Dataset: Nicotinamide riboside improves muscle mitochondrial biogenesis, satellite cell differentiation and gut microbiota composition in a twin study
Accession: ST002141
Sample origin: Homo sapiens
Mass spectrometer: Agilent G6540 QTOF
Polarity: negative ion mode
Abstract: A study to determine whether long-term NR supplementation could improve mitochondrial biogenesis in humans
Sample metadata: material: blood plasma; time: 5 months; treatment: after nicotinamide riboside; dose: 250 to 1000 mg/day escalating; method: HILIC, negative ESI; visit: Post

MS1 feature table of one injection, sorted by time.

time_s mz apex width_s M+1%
102 548.999 1.1e3 15 -
102 420.999 1.0e3 9 -
102 334.989 9.6e2 15 -
103 314.991 1.2e3 37 -
103 250.993 1.1e3 28 -
103 582.998 9.1e2 6 -
103 406.995 1.2e3 21 -
103 613.001 1.1e3 30 -
103 466.992 1.0e3 6 -
103 638.992 1.0e3 7 -
103 586.997 9.9e2 8 -
103 1033.992 8.9e2 26 -
103 194.045 8.1e2 2 -
104 454.999 1.1e3 40 -
104 386.990 1.1e3 7 -
104 590.994 1.1e3 38 -
104 747.001 1.0e3 26 -
104 446.991 1.0e3 8 -
104 476.277 1.0e3 4 -
104 496.999 9.5e2 19 -
104 348.993 9.2e2 47 -
104 460.994 9.0e2 10 -
104 321.000 8.9e2 16 -
104 888.998 8.9e2 7 -
104 298.994 8.8e2 12 -
105 616.995 1.1e3 7 -
105 370.992 1.1e3 8 -
105 528.999 1.0e3 31 -
105 771.008 9.6e2 54 -
105 302.990 9.4e2 18 -
105 280.987 9.0e2 7 -
105 372.995 1.1e3 29 -
105 442.995 1.1e3 15 -
105 378.998 9.9e2 12 -
105 576.997 9.3e2 20 -
105 783.005 9.3e2 15 -
105 634.996 8.6e2 7 -
105 787.003 8.6e2 23 -
105 564.999 8.4e2 4 -
105 591.002 8.4e2 7 -
105 584.995 8.3e2 9 -
106 599.000 1.2e3 37 -
106 690.996 9.9e2 12 -
106 745.003 9.4e2 25 -
106 256.988 9.3e2 13 -
106 681.000 1.1e3 38 -
106 468.996 1.1e3 43 -
106 416.995 1.0e3 40 -
106 727.000 9.0e2 18 -
106 801.007 8.1e2 24 -
107 743.004 1.0e3 10 -
107 364.995 9.2e2 23 -
107 768.997 9.1e2 7 -
107 346.994 8.6e2 20 -
108 499.000 1.0e3 12 -
108 318.985 8.6e2 7 -
108 254.990 8.2e2 15 -
108 312.992 1.3e3 29 -
108 444.990 1.2e3 15 -
108 414.996 1.1e3 78 -
108 749.003 1.0e3 31 -
108 725.004 9.1e2 29 -
108 574.998 8.8e2 6 -
108 448.994 8.4e2 6 -
109 474.991 1.2e3 8 -
109 456.994 1.0e3 54 -
109 510.996 9.8e2 21 -
109 582.993 9.3e2 6 -
109 709.005 9.3e2 24 -
109 723.000 9.3e2 27 -
109 481.001 1.0e3 23 -
109 306.995 1.0e3 7 -
109 462.996 9.3e2 13 -
109 352.994 9.2e2 11 -
109 520.997 9.0e2 7 -
109 469.001 9.0e2 5 -
109 420.995 8.2e2 15 -
110 488.995 1.2e3 55 -
110 665.002 1.0e3 80 -
110 417.002 1.0e3 7 -
110 859.008 8.4e2 46 -
111 388.992 1.1e3 10 -
111 464.996 1.1e3 9 -
111 197.069 9.6e2 2 -
111 430.993 9.4e2 8 -
111 633.002 9.1e2 15 -
111 615.002 8.8e2 7 -
111 550.991 8.5e2 5 -
111 342.988 1.2e3 9 -
111 396.993 1.1e3 7 -
111 593.006 1.1e3 8 -
111 634.998 1.0e3 5 -
111 412.993 9.1e2 10 -
111 478.997 8.7e2 6 -
111 536.996 8.5e2 10 -
112 405.000 9.8e2 12 -
112 470.998 9.5e2 7 -
112 226.995 1.2e3 19 -
112 601.003 1.2e3 8 -
112 587.003 1.1e3 9 -
112 570.998 1.1e3 16 -
112 437.002 1.1e3 11 -
112 502.996 1.0e3 12 -
112 428.996 1.0e3 12 -
112 569.000 1.0e3 21 -
112 602.996 9.2e2 11 -
112 793.007 8.9e2 18 -
113 534.994 9.4e2 35 -
113 647.004 8.9e2 6 -
113 624.996 8.9e2 32 -
113 579.001 8.7e2 51 -
113 699.000 8.2e2 26 -
114 408.989 1.2e3 7 -
114 294.985 1.2e3 17 -
114 631.000 1.1e3 37 -
114 318.991 1.0e3 17 -
114 228.991 8.6e2 21 -
114 532.998 1.1e3 14 -
114 617.002 9.6e2 10 -
114 663.001 9.2e2 40 -
114 653.000 9.1e2 29 -
114 336.994 8.6e2 7 -
114 817.007 8.4e2 45 -
114 691.002 8.2e2 26 -
114 398.993 8.1e2 6 -
115 354.993 9.7e2 4 -
115 539.000 9.2e2 18 -
115 721.004 8.4e2 37 -
115 833.009 8.1e2 23 -
116 400.994 1.3e3 15 -
116 406.996 1.3e3 22 -
116 480.992 1.1e3 18 -
116 675.004 1.0e3 12 -
116 341.001 1.0e3 6 -
116 492.991 9.6e2 12 -
116 726.999 9.5e2 6 -
116 845.009 9.0e2 11 -
116 448.997 8.6e2 20 -
116 654.991 8.3e2 13 -
116 584.992 1.1e3 4 -
116 334.993 1.0e3 25 -
116 392.995 1.0e3 7 -
116 695.001 1.0e3 56 -
116 446.997 9.7e2 9 -
116 609.001 9.2e2 17 -
116 306.999 9.1e2 5 -
116 560.994 8.4e2 11 -
116 759.002 8.1e2 38 -
117 632.999 1.2e3 11 -
117 482.993 9.7e2 33 -
117 518.999 8.7e2 28 -
117 286.993 8.5e2 6 -
117 479.001 8.4e2 6 -
117 841.008 8.1e2 57 -
117 563.000 1.2e3 62 -
117 338.990 1.1e3 5 -
117 384.996 1.0e3 6 -
117 342.991 9.9e2 9 -
117 606.999 9.5e2 17 -
117 683.005 9.1e2 20 -
117 659.003 8.6e2 45 -
117 1033.989 8.4e2 26 -
117 646.995 8.2e2 6 -
118 298.996 9.7e2 15 -
118 826.998 9.5e2 2 -
118 320.997 9.1e2 12 -
118 428.992 8.7e2 29 -
118 316.991 8.7e2 15 -
118 542.994 8.3e2 9 -
119 336.991 1.2e3 31 -
119 636.998 1.0e3 17 -
119 422.997 1.1e3 23 -
119 354.998 1.0e3 7 -
119 484.992 9.5e2 10 -
119 711.007 9.3e2 8 -
119 815.006 8.8e2 12 -
119 378.993 8.7e2 10 -
119 763.008 8.4e2 4 -
119 575.005 8.1e2 6 -
120 605.002 1.1e3 42 -
120 537.001 1.1e3 15 -
120 402.995 1.1e3 20 -
120 502.999 1.0e3 12 -
120 476.993 9.9e2 12 -
120 492.999 9.3e2 8 -
120 677.002 9.0e2 26 -
120 583.002 9.8e2 4 -
120 576.998 9.4e2 13 -
120 729.003 8.8e2 25 -
120 406.991 8.7e2 6 -
120 843.003 8.4e2 37 -
120 733.014 8.4e2 11 -
121 157.036 1.2e3 3 -
121 614.994 1.1e3 30 -
121 629.005 8.6e2 7 -
122 181.038 1.2e3 4 -
122 564.999 1.1e3 35 -
122 302.993 1.1e3 7 -
122 669.010 9.9e2 5 -
122 296.997 9.5e2 23 -
